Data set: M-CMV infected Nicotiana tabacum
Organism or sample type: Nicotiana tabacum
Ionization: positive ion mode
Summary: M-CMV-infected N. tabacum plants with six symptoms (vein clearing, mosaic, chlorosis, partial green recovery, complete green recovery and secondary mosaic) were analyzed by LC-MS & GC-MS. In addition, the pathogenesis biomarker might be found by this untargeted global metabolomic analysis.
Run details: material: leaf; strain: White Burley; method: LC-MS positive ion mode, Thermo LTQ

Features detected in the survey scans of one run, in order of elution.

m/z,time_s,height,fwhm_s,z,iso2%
617.2,319,2.9e4,3,-,-
613.4,319,2.7e4,3,-,-
590.8,319,2.6e4,2,-,-
623.4,319,2.3e4,5,-,-
492.3,319,2.3e4,2,-,-
982.6,319,1.7e4,5,1,-
378.2,320,7.8e4,3,1,-
594.0,320,5.1e4,3,-,-
383.4,320,5.1e4,2,-,-
310.3,320,4.6e4,3,-,-
405.5,320,2.8e4,2,-,-
687.7,320,2.6e4,4,-,-
440.6,320,2.5e4,2,-,-
569.4,320,2.3e4,2,-,-
529.5,320,2.1e4,7,-,-
686.1,320,1.9e4,8,-,-
522.8,320,5.5e4,1,1,-
607.0,320,3.0e4,2,-,-
687.0,320,2.7e4,4,-,-
276.2,320,2.6e4,6,-,-
683.9,320,2.5e4,3,-,-
603.3,320,2.4e4,2,-,-
525.2,320,1.9e4,5,-,-
916.0,320,1.7e4,6,-,-
731.8,320,1.7e4,3,-,-
832.5,321,7.0e4,2,-,-
306.2,321,5.8e4,2,-,-
907.5,321,4.4e4,7,-,-
368.3,321,2.6e4,4,-,-
615.3,321,2.6e4,3,-,-
333.4,321,2.2e4,2,-,-
975.7,321,2.1e4,4,-,-
685.4,321,2.1e4,4,-,-
778.8,321,1.9e4,5,-,-
347.3,321,1.7e4,5,-,-
879.9,321,8.5e4,10,-,-
906.1,321,4.8e4,5,-,-
441.1,321,4.6e4,3,-,-
601.3,321,4.3e4,3,1,-
859.7,321,4.0e4,9,-,-
